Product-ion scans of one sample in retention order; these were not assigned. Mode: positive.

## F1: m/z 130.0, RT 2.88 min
productMz <- c(116.9, 117.9, 100.5)
rel_int <- c(999, 586, 67)

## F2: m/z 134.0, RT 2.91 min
productMz <- c(116.9, 98.4, 67.1, 134.0, 90.0, 121.0, 117.9)
rel_int <- c(999, 738, 666, 654, 630, 476, 309)

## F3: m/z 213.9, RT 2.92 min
productMz <- c(134.0, 143.0, 116.0, 125.0, 125.0, 126.0, 141.8, 143.0, 158.0, 120.9, 89.0, 117.0, 180.0, 169.0)
rel_int <- c(999, 631, 478, 381, 254, 241, 237, 237, 232, 228, 223, 215, 215, 210)

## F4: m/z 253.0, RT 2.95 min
productMz <- c(234.9, 198.9, 216.9, 237.0, 183.9, 175.9, 82.6, 53.8, 142.5, 189.4, 209.9, 224.9, 197.5, 253.0)
rel_int <- c(999, 560, 524, 310, 218, 188, 185, 175, 175, 171, 168, 168, 165, 165)

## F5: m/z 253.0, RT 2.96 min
productMz <- c(198.9, 234.9, 216.9, 253.0, 235.9, 208.9, 180.9, 209.8, 124.6, 167.8, 122.8, 182.9, 218.9, 98.1)
rel_int <- c(999, 807, 393, 346, 339, 267, 246, 219, 212, 209, 195, 195, 195, 188)

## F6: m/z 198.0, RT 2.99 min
productMz <- c(175.0, 139.0, 157.0, 177.0, 195.0, 141.0, 163.0, 164.0, 121.0, 159.0, 181.0, 153.3, 85.8, 107.0)
rel_int <- c(999, 751, 525, 278, 278, 256, 235, 230, 217, 217, 213, 209, 204, 200)

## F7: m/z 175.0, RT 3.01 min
productMz <- c(175.0, 157.0, 121.0, 138.9, 116.0, 143.0, 141.0, 72.2, 60.7, 64.5, 122.9, 173.0, 132.0, 151.0)
rel_int <- c(999, 437, 383, 354, 270, 254, 237, 216, 208, 208, 204, 200, 179, 175)

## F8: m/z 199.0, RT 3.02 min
productMz <- c(175.0, 139.0, 139.0, 157.0, 159.0, 177.0, 122.9, 134.9, 73.0, 140.0, 64.6, 78.0, 120.9, 195.0)
rel_int <- c(999, 550, 546, 538, 406, 406, 372, 368, 254, 245, 216, 216, 207, 199)

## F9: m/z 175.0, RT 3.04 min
productMz <- c(139.0, 175.0, 157.0, 134.0, 158.0, 101.4, 166.2, 122.4, 84.0, 101.6, 140.0, 143.5, 160.9, 122.9)
rel_int <- c(999, 979, 949, 888, 767, 686, 686, 616, 605, 545, 545, 545, 535, 525)

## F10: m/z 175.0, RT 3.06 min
productMz <- c(157.0, 139.0, 175.0, 143.5, 134.0, 153.0, 106.1, 121.0, 159.0, 47.0, 120.9, 125.2, 109.0, 116.0)
rel_int <- c(999, 900, 754, 397, 364, 364, 351, 344, 344, 318, 318, 304, 271, 251)

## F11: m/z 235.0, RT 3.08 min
productMz <- c(235.0, 198.9, 180.9, 168.9, 217.9, 218.9, 208.9, 212.5, 200.9, 119.6, 89.7, 160.9, 197.4, 211.0)
rel_int <- c(999, 886, 628, 582, 582, 569, 549, 503, 470, 384, 377, 377, 370, 364)

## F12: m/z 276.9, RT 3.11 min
productMz <- c(248.9, 198.9, 159.0, 234.9, 134.9, 214.4, 223.9, 73.1, 256.9, 169.9, 134.8, 136.1, 167.9, 199.0)
rel_int <- c(999, 900, 663, 663, 583, 554, 534, 514, 504, 495, 485, 485, 465, 465)

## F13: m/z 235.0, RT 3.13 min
productMz <- c(235.0, 216.9, 198.9, 168.9, 180.9, 181.9, 160.9, 139.0, 178.9, 218.9, 185.9, 196.9, 86.1, 134.9)
rel_int <- c(999, 802, 693, 547, 525, 525, 481, 467, 460, 452, 438, 430, 423, 416)

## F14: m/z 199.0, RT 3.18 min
productMz <- c(157.0, 139.0, 175.0, 141.0, 175.0, 159.0, 121.0, 122.9, 177.0, 153.0, 158.0, 180.0, 198.9, 80.3)
rel_int <- c(999, 597, 494, 479, 463, 441, 353, 258, 235, 205, 205, 205, 201, 198)

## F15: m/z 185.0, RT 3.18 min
productMz <- c(134.0, 143.0, 116.0, 107.0, 125.0, 89.9, 124.0, 173.0, 79.2, 134.5, 54.8, 107.4, 155.0, 89.0)
rel_int <- c(999, 687, 659, 425, 312, 230, 230, 230, 222, 222, 215, 215, 211, 207)

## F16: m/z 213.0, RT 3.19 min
productMz <- c(134.0, 125.5, 89.0, 143.0, 98.0, 137.0, 164.0, 174.0, 125.0, 185.8, 116.9, 105.0, 134.9, 141.0)
rel_int <- c(999, 314, 291, 287, 278, 251, 246, 246, 242, 233, 224, 220, 220, 220)

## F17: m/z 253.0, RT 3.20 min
productMz <- c(234.9, 198.9, 216.9, 253.0, 199.9, 236.9, 200.9, 217.9, 127.0, 208.9, 168.9, 173.0, 121.0, 180.9)
rel_int <- c(999, 942, 524, 461, 458, 284, 274, 241, 237, 220, 210, 210, 197, 197)

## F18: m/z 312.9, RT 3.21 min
productMz <- c(276.9, 295.9, 258.9, 112.7, 294.9, 290.9, 241.9, 245.9, 117.4, 286.9, 299.9, 253.9, 279.9, 293.9)
rel_int <- c(999, 394, 353, 318, 303, 288, 282, 272, 267, 262, 262, 257, 257, 257)

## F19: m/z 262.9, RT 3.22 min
productMz <- c(235.0, 198.9, 244.9, 201.0, 98.0, 204.2, 227.0, 180.8, 221.9, 203.9, 180.9, 95.7, 251.9, 181.9)
rel_int <- c(999, 656, 492, 455, 440, 432, 432, 403, 395, 388, 358, 350, 328, 320)

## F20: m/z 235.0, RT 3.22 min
productMz <- c(235.0, 198.9, 216.9, 182.9, 204.4, 150.9, 203.9, 153.0, 167.0, 180.9, 181.9, 187.2, 210.9, 132.9)
rel_int <- c(999, 871, 709, 304, 304, 266, 257, 252, 252, 252, 252, 247, 247, 243)

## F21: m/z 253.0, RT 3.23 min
productMz <- c(234.9, 198.9, 216.9, 199.9, 253.0, 236.0, 157.2, 218.9, 183.9, 223.9, 239.9, 208.9, 104.9, 235.1)
rel_int <- c(999, 659, 507, 278, 229, 195, 179, 173, 170, 164, 164, 158, 155, 152)

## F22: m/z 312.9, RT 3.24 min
productMz <- c(258.9, 276.9, 294.9, 203.2, 297.9, 288.9, 240.9, 231.9, 203.9, 261.0, 278.9, 274.4, 300.4, 268.9)
rel_int <- c(999, 868, 468, 289, 279, 247, 237, 231, 226, 226, 210, 205, 205, 195)

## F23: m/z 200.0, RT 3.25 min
productMz <- c(123.0, 159.0, 175.0, 157.0, 139.0, 121.0, 153.0, 177.0, 141.0, 148.9, 61.5, 155.0, 55.5, 182.9)
rel_int <- c(999, 702, 686, 604, 569, 563, 522, 512, 476, 430, 312, 307, 287, 277)

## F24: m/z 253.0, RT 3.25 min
productMz <- c(235.0, 198.9, 216.9, 208.9, 253.0, 180.9, 116.8, 238.9, 173.0, 163.4, 192.9, 235.9, 164.9, 165.0)
rel_int <- c(999, 933, 707, 452, 391, 311, 306, 306, 288, 264, 245, 240, 236, 236)

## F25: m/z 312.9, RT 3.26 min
productMz <- c(258.9, 276.9, 209.1, 296.9, 260.9, 261.9, 294.9, 277.9, 307.4, 253.9, 255.9, 290.9, 229.9, 238.8)
rel_int <- c(999, 467, 280, 257, 249, 237, 225, 218, 218, 214, 210, 206, 190, 187)

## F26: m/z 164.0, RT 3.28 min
productMz <- c(134.0, 116.0, 125.0, 135.0, 108.5, 125.0, 146.0, 126.0, 164.0, 134.9, 116.9, 89.9, 143.0, 89.0)
rel_int <- c(999, 928, 412, 412, 387, 374, 367, 361, 361, 290, 271, 239, 219, 168)

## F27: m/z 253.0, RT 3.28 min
productMz <- c(235.0, 198.9, 216.9, 253.0, 157.0, 237.0, 208.9, 180.9, 190.2, 185.9, 199.9, 216.4, 74.6, 135.2)
rel_int <- c(999, 792, 580, 554, 382, 378, 356, 333, 333, 266, 257, 252, 234, 230)

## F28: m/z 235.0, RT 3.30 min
productMz <- c(235.0, 198.9, 180.9, 168.9, 208.9, 186.9, 161.0, 175.0, 78.6, 180.0, 178.4, 169.0, 214.9, 160.9)
rel_int <- c(999, 492, 488, 321, 316, 302, 297, 288, 274, 274, 265, 256, 251, 242)

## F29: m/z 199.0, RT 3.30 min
productMz <- c(138.9, 175.0, 157.0, 139.0, 141.0, 59.6, 140.0, 154.1, 193.0, 176.0, 53.7, 152.9, 159.0, 169.0)
rel_int <- c(999, 975, 804, 621, 384, 372, 323, 311, 311, 299, 286, 286, 286, 268)

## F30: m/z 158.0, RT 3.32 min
productMz <- c(134.0, 134.9, 116.0, 125.0, 107.0, 118.9, 134.5, 144.0, 143.5, 138.9, 107.5, 143.9, 153.0, 71.7)
rel_int <- c(999, 460, 418, 357, 333, 321, 315, 303, 260, 254, 248, 242, 236, 230)

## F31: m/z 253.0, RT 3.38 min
productMz <- c(234.9, 216.9, 198.9, 140.9, 233.9, 253.0, 88.0, 230.4, 138.9, 219.9, 185.9, 213.9, 164.0, 213.4)
rel_int <- c(999, 689, 538, 302, 239, 222, 218, 215, 204, 204, 200, 200, 197, 197)

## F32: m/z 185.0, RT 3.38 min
productMz <- c(134.0, 125.0, 185.0, 116.9, 143.0, 107.0, 139.2, 156.9, 98.0, 131.1, 118.1, 153.0, 107.5, 145.9)
rel_int <- c(999, 497, 449, 408, 372, 349, 337, 337, 331, 331, 307, 307, 301, 301)

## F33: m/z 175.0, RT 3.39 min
productMz <- c(157.0, 175.0, 136.5, 135.0, 140.0, 138.9, 107.0, 132.0, 134.0, 137.1, 137.5, 112.5, 142.0, 141.5)
rel_int <- c(999, 702, 318, 297, 292, 277, 266, 256, 256, 256, 251, 246, 246, 241)

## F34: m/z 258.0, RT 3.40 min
productMz <- c(198.9, 234.9, 253.0, 228.2, 143.0, 56.3, 134.0, 190.9, 165.0, 139.0, 171.0, 200.0, 213.9, 212.9)
rel_int <- c(999, 692, 578, 379, 337, 331, 325, 307, 301, 295, 289, 271, 271, 265)

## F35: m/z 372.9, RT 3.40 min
productMz <- c(354.9, 320.9, 318.9, 111.0, 245.9, 280.4, 336.9, 136.7, 255.9, 344.5, 236.9, 364.9, 180.9, 372.9)
rel_int <- c(999, 615, 390, 384, 337, 337, 324, 311, 311, 304, 298, 298, 291, 291)

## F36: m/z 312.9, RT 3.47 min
productMz <- c(258.9, 259.9, 276.9, 294.9, 233.4, 243.4, 299.9, 80.0, 199.1, 295.9, 296.9, 246.9, 312.9, 260.9)
rel_int <- c(999, 476, 470, 382, 341, 335, 323, 288, 288, 288, 288, 282, 276, 253)

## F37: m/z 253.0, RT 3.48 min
productMz <- c(234.9, 216.9, 198.9, 253.0, 217.9, 200.9, 130.4, 213.9, 76.4, 155.2, 184.5, 211.4, 180.9, 218.9)
rel_int <- c(999, 931, 493, 344, 321, 307, 280, 280, 262, 262, 262, 262, 258, 253)

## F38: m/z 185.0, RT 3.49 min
productMz <- c(98.0, 116.0, 125.0, 143.0, 155.0, 124.5, 134.0, 83.8, 65.8, 117.0, 107.0, 120.9, 124.9, 135.0)
rel_int <- c(999, 700, 484, 395, 363, 350, 344, 337, 331, 331, 318, 318, 312, 312)

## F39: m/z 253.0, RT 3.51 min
productMz <- c(235.0, 216.9, 198.9, 200.9, 126.0, 218.9, 205.2, 213.9, 186.9, 180.9, 253.0, 131.4, 147.6, 186.7)
rel_int <- c(999, 866, 742, 400, 361, 290, 271, 266, 262, 257, 247, 238, 238, 238)

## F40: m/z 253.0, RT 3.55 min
productMz <- c(216.9, 234.9, 199.9, 198.9, 236.9, 253.0, 176.5, 195.4, 199.5, 157.0, 200.9, 218.9, 174.9, 175.0)
rel_int <- c(999, 818, 432, 380, 329, 246, 229, 225, 221, 212, 212, 199, 195, 195)

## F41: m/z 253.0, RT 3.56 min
productMz <- c(234.9, 198.9, 208.9, 216.9, 180.9, 252.9, 235.0, 191.5, 240.4, 127.9, 183.9, 153.9, 192.9, 53.4)
rel_int <- c(999, 839, 724, 578, 445, 313, 269, 255, 235, 217, 217, 207, 204, 200)

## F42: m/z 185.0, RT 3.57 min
productMz <- c(134.0, 144.0, 134.9, 164.0, 119.4, 101.0, 134.5, 143.5, 125.0, 155.0, 98.0, 136.9, 143.0, 59.2)
rel_int <- c(999, 684, 547, 493, 472, 445, 431, 431, 424, 417, 390, 390, 390, 376)

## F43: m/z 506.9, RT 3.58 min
productMz <- c(143.1, 154.1, 254.1, 338.2, 213.1, 156.1, 171.1, 143.1, 167.1, 110.1, 228.1, 467.3, 398.2, 173.1)
rel_int <- c(999, 841, 841, 841, 813, 790, 751, 700, 638, 626, 593, 536, 491, 480)

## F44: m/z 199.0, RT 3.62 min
productMz <- c(157.0, 121.0, 122.9, 139.0, 141.0, 159.0, 107.8, 55.9, 53.6, 173.7, 114.6, 122.0, 142.0, 169.0)
rel_int <- c(999, 611, 481, 461, 393, 388, 357, 310, 290, 285, 264, 259, 248, 243)

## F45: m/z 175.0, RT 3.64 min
productMz <- c(139.0, 157.0, 175.0, 134.0, 121.0, 123.0, 152.0, 156.0, 143.0, 102.5, 141.0, 120.9, 98.0, 118.9)
rel_int <- c(999, 810, 799, 620, 410, 310, 294, 294, 279, 268, 263, 258, 242, 242)

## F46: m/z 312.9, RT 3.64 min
productMz <- c(258.9, 294.9, 312.9, 175.0, 218.2, 194.0, 229.2, 224.9, 254.8, 262.9, 116.9, 259.9, 221.9, 216.4)
rel_int <- c(999, 871, 488, 456, 408, 392, 392, 384, 384, 384, 360, 360, 352, 328)

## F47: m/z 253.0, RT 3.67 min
productMz <- c(216.9, 235.0, 198.9, 200.9, 208.9, 199.4, 236.9, 101.5, 136.2, 165.9, 120.9, 217.9, 163.9, 146.4)
rel_int <- c(999, 987, 768, 502, 485, 378, 367, 360, 343, 343, 307, 301, 290, 278)

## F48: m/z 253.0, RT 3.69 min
productMz <- c(235.0, 216.9, 198.9, 185.9, 236.0, 218.9, 157.0, 236.9, 132.9, 213.9, 118.2, 205.9, 252.9, 181.9)
rel_int <- c(999, 587, 583, 281, 258, 254, 238, 230, 214, 214, 210, 210, 198, 194)

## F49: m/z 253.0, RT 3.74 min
productMz <- c(234.9, 198.9, 216.9, 200.9, 180.9, 168.9, 253.0, 163.7, 93.1, 222.9, 230.9, 244.4, 111.3, 175.0)
rel_int <- c(999, 710, 602, 293, 269, 246, 212, 198, 185, 178, 178, 175, 158, 158)

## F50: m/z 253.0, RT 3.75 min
productMz <- c(216.9, 234.9, 198.9, 253.0, 200.9, 235.9, 218.9, 195.1, 121.0, 174.9, 212.9, 166.6, 76.1, 86.7)
rel_int <- c(999, 954, 619, 384, 355, 330, 318, 305, 260, 252, 248, 244, 235, 231)

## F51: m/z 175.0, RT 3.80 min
productMz <- c(157.0, 175.0, 139.0, 143.0, 125.0, 116.9, 134.9, 123.0, 89.5, 98.0, 45.7, 139.9, 115.9, 117.0)
rel_int <- c(999, 822, 501, 409, 353, 349, 309, 297, 293, 253, 241, 233, 225, 225)

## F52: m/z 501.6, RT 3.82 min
productMz <- c(156.1, 143.1, 171.1, 145.1, 254.1, 272.1, 230.1, 213.1, 301.1, 143.1, 277.1, 104.1, 348.8, 354.2)
rel_int <- c(999, 851, 775, 512, 470, 428, 385, 381, 368, 351, 347, 318, 318, 313)

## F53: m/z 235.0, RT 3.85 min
productMz <- c(216.9, 200.9, 178.9, 198.9, 234.9, 139.9, 182.9, 160.9, 209.9, 231.1, 98.0, 159.0, 134.9, 186.9)
rel_int <- c(999, 721, 611, 500, 450, 382, 382, 351, 327, 327, 314, 314, 308, 308)

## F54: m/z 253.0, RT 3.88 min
productMz <- c(235.0, 198.9, 216.9, 180.9, 230.9, 252.9, 213.9, 212.9, 70.1, 139.0, 236.9, 146.4, 243.9, 62.7)
rel_int <- c(999, 818, 777, 621, 559, 539, 331, 321, 310, 310, 305, 295, 264, 259)

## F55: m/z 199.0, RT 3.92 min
productMz <- c(157.0, 139.0, 177.0, 175.0, 123.0, 141.0, 159.0, 145.0, 164.9, 116.9, 140.4, 146.0, 189.0, 84.1)
rel_int <- c(999, 493, 357, 321, 298, 292, 227, 201, 198, 182, 182, 182, 182, 178)

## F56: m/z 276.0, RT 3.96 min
productMz <- c(234.9, 216.9, 198.9, 116.0, 202.9, 243.9, 134.9, 190.8, 240.0, 180.9, 217.9, 101.9, 72.6, 165.0)
rel_int <- c(999, 840, 593, 379, 379, 365, 358, 351, 344, 338, 338, 331, 324, 324)

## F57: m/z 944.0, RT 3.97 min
productMz <- c(944.0, 688.3, 670.7, 944.1, 546.0, 791.6, 810.6, 291.1, 665.7, 842.0, 266.1, 810.4, 676.6, 255.1)
rel_int <- c(999, 644, 522, 511, 400, 322, 311, 300, 289, 289, 278, 266, 244, 233)

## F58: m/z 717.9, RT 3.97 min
productMz <- c(242.1, 171.1, 469.2, 270.1, 597.3, 469.3, 612.3, 441.9, 270.0, 299.2, 536.9, 284.2, 398.2, 370.2)
rel_int <- c(999, 930, 699, 645, 622, 607, 584, 522, 476, 476, 469, 446, 438, 430)

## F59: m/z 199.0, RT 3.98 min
productMz <- c(157.0, 159.0, 195.0, 139.0, 122.9, 175.0, 175.0, 172.3, 141.0, 121.0, 50.8, 98.1, 74.8, 93.4)
rel_int <- c(999, 674, 597, 573, 544, 485, 443, 390, 337, 331, 296, 296, 290, 290)

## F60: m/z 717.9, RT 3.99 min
productMz <- c(425.2, 171.1, 270.1, 143.1, 188.1, 469.2, 442.2, 242.1, 256.2, 398.2, 299.1, 341.2, 61.5, 285.1)
rel_int <- c(999, 967, 707, 629, 473, 416, 316, 302, 295, 284, 281, 274, 267, 267)

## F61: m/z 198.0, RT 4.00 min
productMz <- c(157.0, 159.0, 175.0, 139.0, 176.0, 113.0, 177.0, 116.2, 114.1, 146.7, 156.9, 81.2, 122.0, 134.9)
rel_int <- c(999, 701, 657, 538, 326, 220, 212, 204, 200, 200, 200, 192, 192, 188)

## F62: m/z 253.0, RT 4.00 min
productMz <- c(235.0, 198.9, 216.9, 155.9, 165.5, 163.2, 192.9, 199.9, 176.9, 55.3, 154.3, 200.9, 235.9, 160.9)
rel_int <- c(999, 893, 617, 293, 284, 271, 262, 262, 258, 244, 244, 235, 235, 226)

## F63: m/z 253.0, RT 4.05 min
productMz <- c(216.9, 235.0, 198.9, 236.9, 253.0, 151.6, 180.9, 200.9, 95.0, 145.6, 175.0, 150.9, 176.9, 167.0)
rel_int <- c(999, 716, 531, 280, 224, 210, 199, 199, 196, 196, 189, 185, 185, 175)

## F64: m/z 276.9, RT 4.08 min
productMz <- c(216.9, 235.0, 198.9, 186.4, 215.4, 125.9, 194.9, 204.9, 216.1, 208.9, 142.4, 125.0, 181.9, 199.9)
rel_int <- c(999, 668, 461, 320, 304, 288, 266, 261, 261, 255, 250, 244, 244, 239)

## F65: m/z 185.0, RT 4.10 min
productMz <- c(134.0, 116.0, 153.0, 107.0, 98.0, 185.0, 166.0, 164.5, 165.0, 157.0, 143.0, 146.0, 139.8, 60.5)
rel_int <- c(999, 549, 482, 455, 379, 361, 285, 277, 277, 272, 263, 259, 250, 241)

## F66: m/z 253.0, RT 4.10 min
productMz <- c(234.9, 198.9, 216.9, 180.9, 158.9, 200.9, 83.9, 199.9, 137.5, 176.5, 185.0, 192.5, 124.9, 141.0)
rel_int <- c(999, 739, 728, 393, 298, 298, 276, 276, 271, 266, 266, 260, 255, 255)

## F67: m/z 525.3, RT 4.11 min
productMz <- c(525.3, 445.5, 266.4, 350.0, 441.2, 86.7, 360.8, 413.3, 341.9, 422.8, 304.8, 446.8, 140.9, 328.2)
rel_int <- c(999, 503, 480, 457, 410, 403, 403, 395, 387, 387, 380, 364, 349, 341)

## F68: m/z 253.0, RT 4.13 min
productMz <- c(235.0, 216.9, 198.9, 235.9, 218.0, 113.6, 178.3, 235.4, 112.5, 202.9, 156.6, 167.9, 196.4, 204.4)
rel_int <- c(999, 666, 389, 375, 300, 267, 258, 258, 253, 253, 249, 249, 249, 244)

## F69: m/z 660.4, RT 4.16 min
productMz <- c(171.1, 183.1, 337.2, 574.8, 338.9, 57.4, 214.1, 81.8, 226.2, 568.6, 506.4, 116.1, 144.1, 550.8)
rel_int <- c(999, 751, 467, 367, 355, 343, 343, 337, 337, 331, 325, 313, 307, 307)

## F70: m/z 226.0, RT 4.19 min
productMz <- c(139.0, 157.0, 200.9, 175.0, 167.0, 105.0, 178.9, 159.0, 178.4, 76.4, 98.0, 140.9, 168.9, 174.8)
rel_int <- c(999, 798, 798, 781, 604, 596, 483, 435, 427, 411, 411, 387, 387, 387)

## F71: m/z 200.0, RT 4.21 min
productMz <- c(175.0, 177.0, 120.9, 122.9, 159.0, 139.0, 157.0, 70.4, 121.0, 78.7, 160.0, 139.0, 151.0, 155.9)
rel_int <- c(999, 904, 831, 809, 707, 627, 569, 438, 438, 416, 387, 350, 350, 350)

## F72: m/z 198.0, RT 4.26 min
productMz <- c(139.0, 175.0, 159.0, 157.0, 140.0, 177.0, 121.0, 131.7, 129.0, 177.0, 122.8, 160.0, 89.4, 56.0)
rel_int <- c(999, 827, 802, 566, 547, 522, 484, 388, 382, 350, 344, 344, 337, 325)

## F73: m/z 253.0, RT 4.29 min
productMz <- c(198.9, 234.9, 216.9, 252.9, 209.4, 168.9, 180.9, 156.9, 199.9, 59.3, 129.1, 130.0, 253.0, 208.9)
rel_int <- c(999, 792, 613, 441, 400, 393, 393, 372, 372, 351, 351, 351, 351, 344)

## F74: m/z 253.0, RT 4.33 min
productMz <- c(234.9, 216.9, 198.9, 200.9, 252.9, 137.9, 183.0, 59.0, 215.7, 159.1, 202.4, 221.9, 236.0, 138.3)
rel_int <- c(999, 662, 632, 373, 347, 316, 305, 290, 290, 285, 285, 285, 285, 274)

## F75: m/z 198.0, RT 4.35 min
productMz <- c(157.0, 175.0, 139.0, 121.0, 177.0, 141.0, 122.9, 158.0, 176.0, 99.7, 118.1, 67.0, 70.9, 155.9)
rel_int <- c(999, 739, 615, 513, 391, 325, 256, 240, 237, 197, 191, 184, 184, 181)

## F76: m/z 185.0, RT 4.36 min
productMz <- c(107.0, 116.0, 134.0, 134.9, 157.0, 153.0, 135.0, 152.0, 125.0, 158.0, 164.9, 110.0, 136.5, 173.5)
rel_int <- c(999, 805, 671, 398, 365, 314, 305, 296, 278, 278, 273, 245, 245, 245)

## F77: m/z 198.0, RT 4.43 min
productMz <- c(139.0, 157.0, 159.0, 175.0, 122.9, 177.0, 126.1, 138.0, 141.0, 63.0, 62.0, 129.8, 120.0, 109.1)
rel_int <- c(999, 497, 497, 404, 361, 341, 312, 302, 292, 283, 268, 263, 253, 249)

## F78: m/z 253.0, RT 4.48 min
productMz <- c(198.9, 234.9, 216.9, 180.9, 173.0, 91.5, 73.8, 201.9, 217.9, 163.4, 139.7, 78.3, 113.8, 135.7)
rel_int <- c(999, 574, 358, 261, 212, 209, 198, 194, 194, 190, 186, 183, 175, 171)

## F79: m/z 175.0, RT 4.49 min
productMz <- c(157.0, 139.0, 175.0, 164.0, 117.1, 92.2, 143.0, 134.5, 93.0, 107.0, 118.9, 134.0, 159.0, 47.1)
rel_int <- c(999, 754, 699, 374, 368, 349, 349, 331, 319, 319, 282, 282, 282, 276)

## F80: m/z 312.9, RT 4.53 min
productMz <- c(276.9, 258.9, 294.9, 289.4, 254.4, 230.9, 277.9, 154.3, 295.9, 248.9, 291.4, 261.0, 269.0, 157.0)
rel_int <- c(999, 458, 413, 295, 285, 251, 251, 241, 231, 226, 221, 217, 217, 192)

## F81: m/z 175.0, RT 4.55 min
productMz <- c(157.0, 175.0, 138.9, 77.1, 70.3, 92.1, 143.0, 116.0, 60.1, 118.2, 79.2, 88.9, 141.0, 154.7)
rel_int <- c(999, 541, 373, 367, 349, 337, 331, 325, 313, 301, 295, 295, 289, 283)

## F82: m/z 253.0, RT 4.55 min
productMz <- c(235.0, 216.9, 198.9, 197.1, 253.0, 238.9, 88.8, 153.0, 176.6, 180.9, 221.9, 199.9, 153.5, 230.0)
rel_int <- c(999, 755, 713, 384, 335, 311, 305, 305, 299, 292, 286, 280, 268, 268)

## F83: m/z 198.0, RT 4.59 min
productMz <- c(157.0, 159.0, 175.0, 139.0, 141.0, 121.0, 122.9, 177.0, 117.9, 153.0, 130.9, 45.8, 116.9, 193.0)
rel_int <- c(999, 693, 677, 583, 563, 534, 518, 481, 424, 330, 249, 241, 236, 220)

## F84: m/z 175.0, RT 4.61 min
productMz <- c(157.0, 175.0, 139.0, 98.0, 89.0, 139.0, 120.9, 122.9, 173.5, 90.3, 146.1, 143.0, 98.0, 97.6)
rel_int <- c(999, 917, 794, 557, 475, 475, 434, 426, 418, 410, 401, 385, 377, 369)

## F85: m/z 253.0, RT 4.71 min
productMz <- c(198.9, 235.0, 198.9, 216.9, 218.9, 159.1, 200.9, 73.6, 181.9, 252.9, 221.9, 139.0, 180.7, 157.0)
rel_int <- c(999, 919, 788, 428, 280, 275, 259, 248, 243, 238, 233, 227, 217, 211)

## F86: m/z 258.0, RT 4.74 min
productMz <- c(198.9, 134.5, 167.0, 212.9, 200.9, 218.9, 234.9, 48.1, 199.9, 216.9, 134.9, 180.9, 194.9, 233.0)
rel_int <- c(999, 622, 540, 530, 510, 510, 489, 469, 469, 469, 449, 449, 449, 449)

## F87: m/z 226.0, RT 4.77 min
productMz <- c(175.0, 200.9, 139.0, 185.0, 182.9, 121.0, 164.9, 178.9, 51.0, 165.9, 167.0, 133.9, 133.0, 162.9)
rel_int <- c(999, 720, 571, 544, 510, 387, 374, 374, 367, 367, 347, 340, 333, 333)

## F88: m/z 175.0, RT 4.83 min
productMz <- c(157.0, 138.9, 138.7, 171.0, 118.0, 122.9, 134.0, 162.2, 175.0, 48.8, 120.1, 159.0, 134.3, 141.0)
rel_int <- c(999, 666, 484, 468, 436, 420, 412, 396, 365, 357, 357, 357, 349, 341)

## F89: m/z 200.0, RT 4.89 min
productMz <- c(122.9, 157.0, 139.0, 159.0, 130.9, 171.0, 159.0, 198.0, 139.9, 177.0, 153.0, 121.0, 141.0, 46.1)
rel_int <- c(999, 788, 679, 514, 394, 371, 354, 337, 325, 325, 320, 297, 297, 291)

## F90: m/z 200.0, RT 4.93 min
productMz <- c(157.0, 141.0, 159.0, 153.1, 177.0, 174.1, 103.9, 115.3, 118.1, 91.3, 158.0, 176.0, 139.0, 45.6)
rel_int <- c(999, 827, 437, 429, 429, 421, 414, 406, 406, 398, 390, 390, 382, 375)

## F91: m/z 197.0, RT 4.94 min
productMz <- c(157.0, 175.0, 138.9, 176.0, 117.7, 177.0, 177.0, 164.5, 116.9, 129.1, 121.0, 141.0, 73.3, 128.1)
rel_int <- c(999, 973, 661, 454, 383, 383, 363, 350, 337, 331, 311, 305, 285, 285)

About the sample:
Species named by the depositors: Actinomyces
Instrument: maXis
Dataset: ICBG Stuffs Upload
